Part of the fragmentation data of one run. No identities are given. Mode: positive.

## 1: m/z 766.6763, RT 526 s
MZ: 766.666, 731.571, 707.508, 689.505, 651.535, 625.520, 581.536, 577.517, 467.375, 184.075, 102.129, 101.110, 100.115, 88.114
Rel. Int.: 100, 1, 1, 1, 1, 1, 1, 2, 1, 4, 5, 1, 1, 12

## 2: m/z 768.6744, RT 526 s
MZ: 768.669, 709.514, 627.532, 579.534, 495.404, 467.373, 184.073, 88.113
Rel. Int.: 100, 1, 2, 27, 25, 40, 3, 2

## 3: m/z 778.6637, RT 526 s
MZ: 776.234, 761.638, 761.602, 760.752, 743.623, 731.567, 725.610, 519.436, 491.339, 473.325, 461.291, 237.045, 221.047, 209.012, 184.072, 100.115, 88.114
Rel. Int.: 4, 16, 3, 6, 88, 3, 14, 7, 4, 25, 4, 4, 16, 4, 3, 3, 100

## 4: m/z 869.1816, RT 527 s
MZ: 869.170, 852.693, 842.608, 841.618, 841.586, 839.674, 838.693, 838.650, 837.675, 836.675, 809.573, 782.573, 779.611, 778.600, 717.620, 655.611, 654.622, 184.070
Rel. Int.: 41, 5, 10, 26, 15, 18, 20, 7, 100, 5, 15, 18, 8, 35, 14, 10, 26, 5

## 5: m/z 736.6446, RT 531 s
MZ: 736.639, 719.615, 719.587, 719.570, 719.538, 701.665, 701.574, 683.558, 659.669, 619.615, 519.434, 518.428, 447.270, 431.282, 184.074, 179.003, 88.113, 74.101
Rel. Int.: 100, 2, 3, 2, 2, 1, 17, 3, 1, 1, 2, 2, 1, 6, 3, 3, 2, 1

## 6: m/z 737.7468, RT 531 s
MZ: 737.748, 702.583, 650.643, 638.640, 632.633, 614.625, 264.269, 88.113
Rel. Int.: 100, 1, 9, 1, 24, 2, 5, 32

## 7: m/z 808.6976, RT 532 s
MZ: 808.695, 791.672, 749.504, 748.611, 665.531, 625.510, 591.498, 567.439, 563.468, 535.434, 521.457, 509.418, 495.440, 487.379, 463.379, 432.355, 279.232, 184.073
Rel. Int.: 100, 24, 12, 61, 5, 9, 31, 2, 5, 43, 6, 8, 26, 6, 3, 5, 2, 5

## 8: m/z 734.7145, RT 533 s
MZ: 717.601, 699.594, 517.425, 439.378, 437.363, 261.221
Rel. Int.: 13, 5, 100, 56, 4, 6

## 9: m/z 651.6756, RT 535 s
MZ: 633.636, 615.626, 282.278, 265.271, 264.268
Rel. Int.: 100, 11, 4, 19, 25

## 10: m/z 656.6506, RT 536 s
MZ: 656.647, 638.637, 621.589, 621.414, 608.642, 608.620, 591.379, 549.291, 549.278, 495.437, 467.411, 439.378, 411.348, 383.315, 309.044, 266.208
Rel. Int.: 100, 1, 1, 1, 1, 1, 2, 1, 1, 3, 1, 17, 2, 2, 2, 1

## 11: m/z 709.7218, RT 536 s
MZ: 632.631, 550.484, 522.461, 521.453, 520.440, 519.442, 492.411, 491.411, 468.410, 467.409, 466.395, 464.374, 436.349, 412.348, 411.345, 410.334, 409.329, 59.062
Rel. Int.: 32, 14, 100, 33, 20, 14, 54, 21, 47, 27, 16, 18, 20, 30, 21, 37, 24, 39

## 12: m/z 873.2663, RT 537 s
MZ: 873.267, 856.682, 853.723, 840.679, 815.703, 815.680, 786.600, 184.071, 59.063
Rel. Int.: 100, 4, 3, 3, 8, 9, 99, 14, 5

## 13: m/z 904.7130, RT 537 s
MZ: 904.718, 887.731, 887.563, 869.723, 817.708, 631.491, 605.475, 577.517, 293.211, 184.072, 88.113
Rel. Int.: 100, 4, 3, 1, 2, 18, 19, 12, 3, 9, 1

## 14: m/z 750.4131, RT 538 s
MZ: 750.406, 709.379
Rel. Int.: 17, 100

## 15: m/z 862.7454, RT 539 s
MZ: 862.741, 845.714, 827.713, 809.707, 789.610, 780.537, 761.589, 617.504, 616.501, 603.534, 601.514, 599.494, 589.487, 575.499, 571.465, 563.467, 549.488, 545.455
Rel. Int.: 100, 14, 40, 4, 3, 3, 5, 7, 4, 4, 5, 4, 3, 5, 4, 5, 11, 4

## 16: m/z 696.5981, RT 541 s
MZ: 679.563, 678.675, 661.597, 660.674, 581.540, 479.408, 439.378, 423.350, 412.373, 397.335, 369.352, 311.223, 293.211, 275.201, 257.212
Rel. Int.: 9, 22, 4, 3, 39, 18, 33, 4, 3, 5, 100, 14, 12, 3, 7

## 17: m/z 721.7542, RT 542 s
MZ: 721.751, 704.699, 704.570, 703.692, 686.673, 686.628, 634.648, 606.549, 580.538, 465.450, 451.233, 451.213, 397.272, 370.353, 369.351, 184.071, 88.114, 59.064
Rel. Int.: 100, 5, 5, 5, 4, 6, 7, 10, 54, 6, 4, 4, 25, 14, 12, 16, 25, 8

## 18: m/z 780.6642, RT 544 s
MZ: 745.623, 721.476, 597.484, 575.513, 521.459, 88.114
Rel. Int.: 18, 13, 9, 3, 11, 100

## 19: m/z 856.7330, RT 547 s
MZ: 838.623, 821.637, 821.599, 797.519, 791.548, 773.539, 761.504, 715.660, 600.499, 599.516, 599.495, 597.491, 583.435, 551.504, 521.265, 495.405, 184.074, 88.114
Rel. Int.: 8, 6, 26, 10, 84, 71, 100, 6, 8, 6, 6, 7, 14, 16, 12, 12, 32, 40

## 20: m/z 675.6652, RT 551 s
MZ: 675.665, 658.639, 642.667, 642.289, 640.627, 360.352
Rel. Int.: 9, 7, 14, 3, 100, 35

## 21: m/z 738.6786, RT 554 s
MZ: 721.623, 680.624, 577.509, 576.508, 549.476, 548.476, 521.447, 520.443, 519.444, 493.418, 492.412, 465.385, 464.381, 463.378, 441.385, 440.381, 439.379, 438.368
Rel. Int.: 5, 7, 34, 13, 7, 4, 100, 70, 19, 6, 4, 23, 22, 8, 68, 61, 29, 3

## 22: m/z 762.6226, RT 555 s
MZ: 745.631, 727.621, 680.620, 601.518, 573.486, 545.456, 519.440, 517.424, 491.409, 467.408, 465.393, 463.378, 263.237, 184.073
Rel. Int.: 18, 4, 20, 100, 7, 29, 7, 22, 7, 23, 86, 78, 3, 5

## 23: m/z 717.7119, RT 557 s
MZ: 699.639, 699.593, 610.255, 602.517, 184.073, 88.113, 60.083, 59.063
Rel. Int.: 4, 5, 7, 5, 100, 7, 3, 35

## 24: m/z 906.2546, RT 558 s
MZ: 906.258, 889.222, 651.136, 632.489, 605.478, 579.530, 577.522, 503.111, 429.088, 415.035, 355.070, 341.019, 295.104, 281.051, 267.000, 221.084, 207.032, 184.073
Rel. Int.: 100, 2, 1, 1, 1, 1, 1, 2, 18, 1, 13, 6, 1, 5, 1, 4, 1, 10

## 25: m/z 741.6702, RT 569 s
MZ: 741.668, 580.527, 579.523, 578.527, 552.497, 524.464, 523.461, 522.458, 521.456, 496.434, 495.432, 468.404, 467.399, 466.397, 442.387, 441.382, 440.381, 439.378
Rel. Int.: 100, 6, 4, 1, 1, 22, 21, 10, 3, 2, 2, 4, 5, 3, 10, 18, 11, 3

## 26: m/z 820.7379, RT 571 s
MZ: 820.733, 803.765, 743.620, 648.499, 100.113, 74.098
Rel. Int.: 100, 3, 1, 1, 2, 18

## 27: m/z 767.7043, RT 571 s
MZ: 578.511, 577.511, 576.509, 550.482, 549.478, 548.475, 522.450, 521.447, 520.444, 519.440, 494.421, 493.414, 492.413, 470.419, 469.416, 468.413, 467.405, 466.397
Rel. Int.: 34, 23, 10, 77, 69, 32, 72, 78, 42, 11, 19, 27, 15, 67, 100, 74, 34, 10

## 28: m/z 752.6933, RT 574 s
MZ: 752.685, 750.225, 735.647, 591.536, 563.503, 549.480, 535.471, 521.454, 509.453, 507.441, 493.427, 481.419, 467.407, 453.393, 439.377, 88.113
Rel. Int.: 100, 1, 1, 1, 4, 1, 11, 7, 1, 5, 4, 1, 4, 9, 2, 17

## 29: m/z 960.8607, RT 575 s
MZ: 960.849, 943.781, 943.729, 943.631, 942.640, 925.806, 925.776, 902.700, 873.716, 796.633, 661.473, 649.519, 631.489, 625.532, 625.513, 615.500, 88.113
Rel. Int.: 100, 3, 2, 1, 1, 1, 1, 1, 3, 1, 1, 12, 1, 1, 1, 2, 8

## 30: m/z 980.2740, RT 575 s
MZ: 980.275, 963.720, 655.492, 503.106, 429.087, 415.036, 355.070, 341.019, 291.233, 281.052, 221.083
Rel. Int.: 100, 58, 5, 8, 12, 3, 8, 4, 4, 8, 3

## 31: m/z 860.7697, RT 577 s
MZ: 860.762, 843.703, 603.534, 601.519, 575.499, 549.486, 88.114
Rel. Int.: 100, 3, 1, 2, 2, 18, 27

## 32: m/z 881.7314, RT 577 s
MZ: 864.692, 823.664, 821.658, 796.645, 794.600, 762.503, 599.499, 580.518, 578.519, 577.512, 576.511, 549.484, 519.441, 185.074, 184.073, 59.064
Rel. Int.: 4, 54, 100, 48, 8, 6, 9, 4, 9, 7, 7, 5, 9, 7, 49, 7

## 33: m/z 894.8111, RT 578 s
MZ: 877.711, 859.764, 859.703, 807.564, 621.532, 603.532, 601.503, 600.504, 599.492, 598.486, 597.479, 596.473, 595.470, 579.531, 578.522, 577.517, 575.501, 184.073
Rel. Int.: 100, 18, 10, 8, 8, 50, 8, 7, 89, 84, 66, 39, 12, 57, 7, 61, 26, 6

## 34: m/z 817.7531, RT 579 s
MZ: 815.092, 800.681, 782.671, 602.518, 600.503, 599.501, 522.457, 521.453, 520.440, 519.438, 518.426, 517.423, 263.236, 262.224, 261.221, 257.211
Rel. Int.: 3, 75, 15, 4, 100, 52, 61, 40, 86, 64, 56, 36, 4, 4, 8, 4

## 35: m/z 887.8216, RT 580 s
MZ: 870.714, 786.594, 614.486, 602.516, 576.505, 575.500, 89.116, 88.113
Rel. Int.: 29, 6, 4, 4, 100, 51, 10, 93

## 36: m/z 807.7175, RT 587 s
MZ: 807.716, 789.801, 577.523, 549.491, 521.463, 493.434, 185.076, 184.073, 59.063
Rel. Int.: 100, 1, 1, 1, 1, 1, 1, 4, 11

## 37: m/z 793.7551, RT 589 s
MZ: 791.167, 776.682, 604.536, 603.532, 576.503, 575.500, 548.473, 547.470, 522.458, 520.441, 519.437, 496.440, 495.437, 494.427, 493.423, 264.240, 263.236, 183.174
Rel. Int.: 3, 9, 15, 4, 100, 60, 26, 11, 4, 99, 72, 95, 78, 22, 13, 4, 8, 4

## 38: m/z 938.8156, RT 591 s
MZ: 938.807, 921.755, 851.669, 639.484, 627.530, 625.521, 603.535, 601.515, 577.505, 575.500, 88.113
Rel. Int.: 100, 3, 1, 1, 4, 2, 13, 1, 1, 1, 13

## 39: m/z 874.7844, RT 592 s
MZ: 874.778, 787.665, 787.606, 786.597, 646.482, 570.455, 569.456, 184.074, 100.113, 74.098
Rel. Int.: 100, 1, 7, 1, 1, 1, 1, 1, 1, 14

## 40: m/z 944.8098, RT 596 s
MZ: 927.744, 649.520, 647.503, 645.487, 625.518, 623.503, 601.519, 599.503, 339.289, 337.274, 287.237, 269.226, 203.179
Rel. Int.: 33, 11, 17, 10, 11, 100, 4, 50, 4, 13, 5, 5, 5

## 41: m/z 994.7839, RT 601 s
MZ: 907.732, 794.726, 649.513, 517.489, 445.369, 430.381, 429.373, 116.143, 88.114
Rel. Int.: 5, 4, 7, 3, 25, 9, 84, 100, 9

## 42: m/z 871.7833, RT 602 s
MZ: 854.732, 836.719, 626.523, 625.517, 600.506, 598.492, 597.487, 578.521, 577.520, 576.507, 575.503, 574.491, 573.487, 572.474, 571.472, 550.491, 549.488, 287.237
Rel. Int.: 90, 12, 29, 9, 8, 78, 36, 14, 8, 82, 37, 57, 29, 31, 16, 100, 62, 7

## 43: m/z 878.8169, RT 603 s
MZ: 878.812, 184.074, 102.129, 100.112, 74.098
Rel. Int.: 100, 1, 42, 1, 1

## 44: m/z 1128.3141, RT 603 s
MZ: 1128.311, 1124.708, 1111.277, 1075.641, 1041.828, 577.128, 503.113, 429.085, 415.032, 369.119, 355.069, 341.018, 326.957, 295.104, 281.051, 221.082, 207.032, 147.064
Rel. Int.: 100, 2, 4, 1, 1, 2, 3, 11, 1, 1, 11, 2, 1, 2, 4, 3, 1, 1

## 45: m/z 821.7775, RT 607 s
MZ: 804.715, 604.537, 603.534, 578.522, 577.519, 576.506, 575.503, 548.475, 547.472, 524.474, 523.472, 522.460, 521.456, 520.444, 519.441, 263.237
Rel. Int.: 8, 70, 24, 40, 17, 81, 31, 86, 46, 100, 61, 67, 39, 37, 21, 4

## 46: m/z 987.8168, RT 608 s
MZ: 987.811, 952.821, 929.748, 929.714, 928.679, 927.741, 927.694, 905.758, 905.738, 902.725, 902.705, 900.709, 688.594, 623.500, 601.519, 575.495, 547.465, 132.138
Rel. Int.: 63, 5, 29, 5, 9, 21, 100, 12, 5, 14, 7, 7, 6, 6, 6, 6, 6, 22

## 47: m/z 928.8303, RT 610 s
MZ: 928.826, 911.871, 893.857, 648.506, 646.484, 624.498, 100.114, 74.098
Rel. Int.: 100, 1, 3, 1, 1, 1, 1, 14

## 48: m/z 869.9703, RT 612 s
MZ: 852.793, 851.718, 811.640, 782.564, 768.581, 599.517, 572.598, 548.496, 547.472, 523.473, 184.072
Rel. Int.: 7, 4, 11, 100, 7, 3, 7, 4, 3, 8, 15

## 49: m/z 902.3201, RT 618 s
MZ: 902.323, 885.767, 884.762, 628.531, 627.526, 613.889, 604.536, 603.525, 602.516, 601.512, 600.496, 597.862, 596.857, 581.527, 580.528, 579.525, 578.523, 577.520
Rel. Int.: 100, 11, 10, 8, 12, 29, 5, 9, 19, 10, 5, 60, 7, 9, 28, 38, 20, 6

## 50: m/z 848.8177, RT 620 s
MZ: 831.742, 603.531, 577.514, 575.500, 551.500, 549.484, 547.472, 313.274, 263.237, 239.237
Rel. Int.: 9, 46, 23, 100, 80, 62, 9, 5, 8, 4

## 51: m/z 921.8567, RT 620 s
MZ: 921.852, 904.756, 889.680, 879.731, 853.689, 834.606, 806.572, 665.447, 639.435, 617.903, 616.897, 615.894, 614.893, 613.899, 613.882, 116.143, 89.116, 88.114
Rel. Int.: 100, 3, 1, 3, 2, 4, 2, 1, 2, 4, 13, 14, 6, 1, 2, 4, 5, 15

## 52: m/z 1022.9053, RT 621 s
MZ: 1022.901, 1005.691, 945.669, 922.278, 906.756, 880.749, 879.731, 874.777, 849.794, 577.525, 166.134, 166.097, 116.143
Rel. Int.: 100, 6, 8, 3, 8, 16, 44, 8, 3, 4, 9, 5, 76

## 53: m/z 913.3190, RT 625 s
MZ: 913.319, 895.869, 894.866, 613.887, 612.883, 611.878, 610.871, 609.865, 608.859, 607.857, 591.532
Rel. Int.: 100, 2, 3, 5, 12, 19, 27, 33, 29, 3, 1

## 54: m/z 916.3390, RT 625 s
MZ: 916.337, 614.892, 613.891, 612.886, 611.879, 610.873
Rel. Int.: 100, 3, 21, 51, 55, 6

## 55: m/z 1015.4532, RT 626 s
MZ: 1015.449, 999.987, 998.814, 955.731, 933.797, 933.773, 933.732, 930.767, 717.629, 715.645, 714.622, 669.526, 603.520, 369.383, 369.349, 133.099, 116.142, 102.132
Rel. Int.: 17, 17, 17, 88, 54, 51, 16, 56, 9, 19, 19, 18, 22, 17, 69, 10, 100, 14

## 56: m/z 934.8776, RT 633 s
MZ: 934.869, 651.539, 577.499, 102.128, 75.102, 74.098
Rel. Int.: 100, 1, 1, 13, 1, 5

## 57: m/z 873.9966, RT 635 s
MZ: 856.741, 786.610, 786.578, 758.560, 602.526, 601.526, 600.622, 600.504, 599.502, 578.521, 577.517, 576.503, 575.507, 574.587, 574.488, 573.496, 552.503, 184.072
Rel. Int.: 58, 32, 10, 21, 7, 8, 9, 68, 37, 19, 13, 100, 39, 20, 21, 11, 11, 6

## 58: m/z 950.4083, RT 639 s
MZ: 950.406, 646.947, 645.943, 644.941, 613.891
Rel. Int.: 100, 5, 48, 4, 26

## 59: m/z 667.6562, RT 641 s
MZ: 370.355, 369.351, 161.132, 147.117
Rel. Int.: 100, 75, 4, 3

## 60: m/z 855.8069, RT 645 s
MZ: 855.805, 638.625, 637.603, 636.598, 609.577, 582.542, 581.538, 580.535, 579.535, 554.514, 553.506, 552.508, 551.501, 525.481, 496.443
Rel. Int.: 100, 1, 2, 1, 2, 26, 32, 15, 5, 12, 16, 8, 3, 1, 2

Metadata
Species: Homo sapiens
Clinical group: Sudden Infant Death Syndrome
Method: positive mode
Material: postmortem serum
Dataset: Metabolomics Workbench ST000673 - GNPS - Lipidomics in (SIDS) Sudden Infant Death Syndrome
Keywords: Metabolomics Workbench, ST000673, MS analysis
